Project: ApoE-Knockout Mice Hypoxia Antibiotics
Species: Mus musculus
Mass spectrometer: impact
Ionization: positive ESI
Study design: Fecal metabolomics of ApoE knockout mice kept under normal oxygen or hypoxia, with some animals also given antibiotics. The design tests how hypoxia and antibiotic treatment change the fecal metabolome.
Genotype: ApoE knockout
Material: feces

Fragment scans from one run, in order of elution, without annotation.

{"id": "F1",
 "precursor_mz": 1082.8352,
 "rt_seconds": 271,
 "m_z": [784.5722, 783.5674, 782.6707, 782.5669, 781.5584, 780.5463, 726.4983, 724.4966, 723.4968, 722.4783, 721.4839, 601.5197, 600.5044, 599.4973, 599.4294, 597.4913, 577.5138, 184.0760, 164.9896, 146.9819, 86.0940],
 "intensity": [8, 35, 3, 100, 10, 10, 3, 20, 34, 3, 4, 4, 11, 15, 5, 4, 8, 4, 4, 18, 4]}

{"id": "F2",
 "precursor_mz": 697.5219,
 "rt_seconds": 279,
 "m_z": [697.5224, 695.5015, 694.5054, 484.3148, 443.0231, 398.2639, 375.2584, 371.2122, 371.1115, 364.2916, 349.2098, 347.2238, 346.2502, 343.2164, 343.1668, 325.2032, 280.2381, 223.1413, 195.1167, 184.0656, 110.1042, 104.1058],
 "intensity": [100, 3, 2, 2, 2, 2, 2, 7, 2, 2, 2, 3, 2, 2, 2, 2, 2, 2, 2, 3, 2, 3]}

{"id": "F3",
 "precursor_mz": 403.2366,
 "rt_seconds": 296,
 "m_z": [403.2372, 388.2148, 374.1972, 373.1892, 372.1834, 359.1705, 348.1777, 347.1749, 345.1600, 332.1494, 228.1372, 216.1390, 214.1193, 213.1143, 202.1222, 198.0908, 189.1104, 188.1060, 187.0981, 174.0915, 173.0825, 148.0739],
 "intensity": [56, 21, 31, 78, 14, 17, 13, 16, 24, 19, 64, 18, 34, 28, 28, 16, 25, 100, 22, 34, 14, 14]}

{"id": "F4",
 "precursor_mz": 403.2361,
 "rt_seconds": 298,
 "m_z": [403.2351, 387.2122, 374.1937, 373.1866, 372.1813, 345.1596, 332.1668, 320.1485, 318.1541, 251.1243, 229.1384, 228.1377, 216.1353, 214.1208, 213.1176, 202.1203, 188.1067, 174.0886, 173.0791, 164.1080, 151.0752, 148.0750],
 "intensity": [22, 31, 26, 100, 12, 14, 11, 12, 12, 15, 15, 58, 12, 12, 24, 31, 76, 37, 16, 15, 11, 19]}

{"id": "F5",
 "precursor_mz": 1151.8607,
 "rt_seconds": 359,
 "m_z": [783.5698, 782.5635, 768.5582, 762.5912, 761.5814, 760.5865, 758.5453, 757.5349, 734.5555, 723.4976, 721.4639, 698.4421, 609.8763, 599.4964, 578.5334, 366.1437, 204.0850, 204.0025, 184.0733, 164.9960, 146.9813, 140.0567],
 "intensity": [11, 19, 4, 4, 3, 11, 4, 4, 4, 9, 3, 3, 4, 5, 3, 3, 6, 3, 100, 3, 7, 3]}

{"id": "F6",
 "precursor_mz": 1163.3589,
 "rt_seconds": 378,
 "m_z": [809.5858, 808.5880, 786.5901, 784.5698, 783.5697, 782.5673, 781.5528, 780.5590, 780.5489, 761.5870, 760.5828, 752.5105, 749.5106, 724.4975, 723.4935, 723.4120, 600.5018, 599.4945, 577.5246, 184.0724, 164.9908, 146.9810],
 "intensity": [10, 16, 8, 12, 31, 64, 9, 6, 10, 10, 19, 6, 6, 8, 25, 6, 10, 19, 7, 100, 7, 24]}

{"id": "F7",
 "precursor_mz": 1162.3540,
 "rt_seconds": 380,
 "m_z": [809.5789, 808.5822, 786.6019, 784.5790, 783.5704, 782.5640, 780.5503, 761.5808, 760.5757, 758.5612, 724.5032, 723.4904, 625.5096, 603.5214, 600.4929, 599.4999, 185.0735, 184.0723, 184.0486, 146.9810, 124.9967, 86.0943],
 "intensity": [9, 21, 8, 9, 43, 65, 11, 11, 16, 8, 11, 25, 7, 6, 9, 27, 6, 100, 8, 34, 7, 11]}

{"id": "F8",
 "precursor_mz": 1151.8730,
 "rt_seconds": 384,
 "m_z": [783.5696, 782.5691, 781.5443, 780.5416, 761.5840, 760.5890, 758.5666, 724.4922, 723.4957, 601.5036, 600.5026, 599.5013, 467.2666, 185.0767, 184.0733, 176.8374, 146.9826, 125.0034, 117.0973, 104.1037, 86.0922, 86.0614],
 "intensity": [22, 51, 4, 5, 11, 28, 5, 7, 22, 5, 6, 8, 4, 15, 100, 5, 26, 7, 4, 4, 5, 5]}

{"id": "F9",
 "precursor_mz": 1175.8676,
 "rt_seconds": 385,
 "m_z": [810.5809, 809.5907, 808.5831, 806.5656, 787.5967, 784.5837, 783.5691, 782.5665, 781.5569, 780.5568, 760.5665, 750.5158, 749.5183, 724.5047, 723.4989, 625.5198, 600.5037, 599.5002, 577.5142, 185.0703, 184.0724, 146.9807],
 "intensity": [10, 31, 63, 12, 10, 30, 48, 83, 11, 13, 10, 13, 20, 15, 27, 11, 12, 18, 16, 9, 100, 48]}

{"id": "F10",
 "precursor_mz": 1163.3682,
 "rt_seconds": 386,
 "m_z": [810.6058, 808.5770, 787.6149, 786.5938, 785.5760, 784.5754, 783.5714, 782.5641, 780.5472, 762.5751, 761.5871, 760.5862, 724.4969, 723.4942, 721.4796, 625.5230, 600.5078, 599.5021, 198.0890, 184.0734, 164.9898, 146.9815],
 "intensity": [7, 16, 6, 9, 7, 9, 27, 65, 12, 9, 7, 16, 15, 20, 5, 7, 11, 15, 9, 100, 7, 35]}

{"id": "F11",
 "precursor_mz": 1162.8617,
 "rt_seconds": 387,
 "m_z": [808.5770, 786.5968, 784.5751, 783.5701, 782.5654, 780.5541, 778.5265, 761.5927, 760.5807, 757.5432, 756.5578, 724.5015, 723.4988, 600.5106, 599.4956, 578.5283, 198.0842, 185.0771, 184.0736, 146.9812, 104.1098, 86.0933],
 "intensity": [12, 6, 12, 25, 58, 8, 5, 12, 13, 6, 7, 8, 20, 9, 12, 5, 5, 9, 100, 24, 5, 6]}

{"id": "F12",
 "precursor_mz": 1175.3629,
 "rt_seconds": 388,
 "m_z": [811.5872, 810.5896, 809.5883, 808.5834, 787.5935, 786.5950, 784.5724, 783.5656, 782.5634, 774.6080, 760.5828, 749.5076, 724.4854, 723.4912, 628.6080, 599.4988, 579.5377, 198.0910, 184.0743, 164.9928, 146.9803, 86.0947],
 "intensity": [16, 19, 19, 47, 10, 18, 17, 34, 83, 10, 21, 10, 18, 37, 9, 16, 11, 12, 100, 13, 42, 9]}

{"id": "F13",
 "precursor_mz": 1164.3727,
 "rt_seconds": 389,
 "m_z": [809.5868, 808.5835, 786.6036, 784.5760, 783.5698, 782.5659, 782.4228, 780.5527, 761.5897, 760.5760, 724.5007, 723.4921, 721.4670, 600.5077, 599.5058, 599.4608, 578.5165, 577.5135, 576.5118, 185.0765, 184.0731, 146.9814],
 "intensity": [11, 17, 17, 12, 45, 65, 7, 11, 14, 14, 14, 23, 9, 7, 20, 7, 14, 8, 7, 11, 100, 29]}

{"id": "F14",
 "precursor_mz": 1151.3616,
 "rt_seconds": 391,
 "m_z": [1120.4545, 784.5766, 783.5694, 783.5134, 782.6961, 782.5648, 774.5981, 762.5969, 761.5883, 760.5846, 757.5667, 724.4932, 723.4962, 697.4709, 601.5174, 599.5071, 198.0895, 185.0801, 184.0732, 146.9795, 86.0983, 83.0873],
 "intensity": [5, 7, 13, 4, 4, 42, 4, 5, 4, 23, 6, 5, 10, 5, 4, 9, 6, 8, 100, 16, 4, 4]}

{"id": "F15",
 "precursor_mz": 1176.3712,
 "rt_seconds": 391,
 "m_z": [810.5956, 809.5820, 808.5760, 787.6023, 786.5876, 783.5666, 782.5644, 781.5441, 760.5816, 758.5607, 749.5079, 724.4975, 723.4914, 625.5123, 603.5429, 600.4966, 599.4996, 577.5101, 198.0932, 185.0758, 184.0728, 146.9819],
 "intensity": [16, 23, 40, 11, 10, 40, 100, 12, 11, 10, 15, 21, 32, 10, 9, 11, 13, 11, 13, 18, 72, 51]}

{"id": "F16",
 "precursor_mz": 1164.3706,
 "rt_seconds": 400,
 "m_z": [808.5588, 800.6042, 787.6008, 784.5770, 784.5196, 783.5733, 782.5640, 781.5519, 780.5466, 775.6068, 761.5818, 760.5912, 726.5078, 725.4942, 724.4977, 723.4935, 599.4987, 577.5187, 577.4725, 184.0730, 164.9921, 146.9831],
 "intensity": [6, 6, 8, 11, 6, 22, 63, 9, 8, 7, 10, 9, 6, 8, 11, 33, 17, 8, 7, 100, 10, 20]}

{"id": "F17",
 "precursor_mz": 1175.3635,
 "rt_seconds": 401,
 "m_z": [828.5558, 810.5905, 809.5901, 808.5838, 787.6301, 786.5944, 784.5802, 783.5676, 782.5635, 782.4673, 766.5815, 756.5485, 750.4962, 724.5034, 723.5002, 625.5150, 600.5001, 599.4936, 184.0740, 164.9922, 146.9801, 137.1286],
 "intensity": [12, 17, 13, 34, 12, 12, 41, 46, 67, 11, 11, 14, 12, 19, 21, 13, 27, 25, 100, 17, 15, 10]}

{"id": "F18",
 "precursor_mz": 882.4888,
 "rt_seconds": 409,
 "m_z": [882.4890, 880.4742, 803.5821, 753.5309, 710.4927, 611.3574, 606.5783, 605.5535, 602.2579, 341.3096, 323.9871, 307.9825, 306.9815, 305.9786, 285.0090, 267.9952, 111.1178, 104.1056],
 "intensity": [18, 5, 7, 9, 7, 7, 5, 10, 6, 6, 7, 5, 27, 100, 7, 5, 7, 6]}

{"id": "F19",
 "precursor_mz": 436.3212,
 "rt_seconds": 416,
 "m_z": [436.3184, 381.2635, 380.2570, 379.2478, 365.2298, 364.2260, 352.1444, 338.2065, 337.1990, 336.1940, 325.1989, 324.1952, 323.2381, 308.1638, 296.1609, 268.1349, 241.1513, 218.1541, 217.1451, 203.1264, 202.1224, 188.1047],
 "intensity": [15, 13, 47, 7, 35, 100, 4, 7, 7, 22, 5, 9, 4, 6, 6, 5, 4, 5, 20, 4, 6, 18]}

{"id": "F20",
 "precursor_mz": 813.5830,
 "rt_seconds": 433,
 "m_z": [811.6064, 810.5815, 752.5334, 679.4558, 629.5195, 627.5194, 621.3900, 564.3839, 535.8344, 505.3307, 494.4643, 390.2686, 389.2444, 273.1654, 231.1603, 207.9977, 186.0723, 185.0760, 184.0732, 175.1297, 146.9819, 86.0965],
 "intensity": [9, 11, 9, 9, 10, 18, 10, 9, 8, 9, 8, 12, 9, 9, 9, 13, 16, 11, 100, 17, 12, 10]}

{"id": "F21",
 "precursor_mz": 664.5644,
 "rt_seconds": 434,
 "m_z": [664.5658, 662.4981, 648.6478, 601.5676, 600.5690, 572.4117, 563.3952, 438.7621, 432.3785, 360.3238, 334.3174, 304.2426, 300.2893, 283.2599, 282.2714, 266.2761, 252.2726, 251.2495, 207.1749, 201.1118, 155.1238, 123.1180],
 "intensity": [100, 5, 6, 28, 35, 6, 5, 6, 7, 9, 8, 5, 11, 6, 9, 5, 13, 8, 6, 6, 5, 5]}

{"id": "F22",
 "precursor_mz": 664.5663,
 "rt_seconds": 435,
 "m_z": [664.5656, 661.8743, 661.5106, 602.5883, 601.5707, 600.5698, 432.3792, 350.3421, 334.3010, 311.2786, 302.2468, 291.1937, 268.2511, 264.2708, 252.2513, 237.2432, 192.1318, 136.0633, 133.0967, 128.1084, 109.0456, 95.0855],
 "intensity": [100, 9, 8, 6, 15, 37, 10, 6, 7, 6, 6, 6, 10, 10, 6, 6, 6, 6, 6, 6, 6, 7]}

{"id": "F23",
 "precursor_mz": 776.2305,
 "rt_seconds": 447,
 "m_z": [418.9771, 373.0815, 372.0968, 371.0977, 361.0242, 359.0257, 357.0749, 355.0688, 355.0339, 341.0038, 301.0590, 299.0627, 298.0891, 297.0827, 287.0091, 286.0128, 282.0307, 281.0528, 223.0648, 197.0547, 184.0737, 146.9810],
 "intensity": [11, 18, 15, 35, 11, 49, 20, 83, 14, 14, 24, 32, 15, 13, 19, 13, 14, 16, 15, 11, 100, 12]}
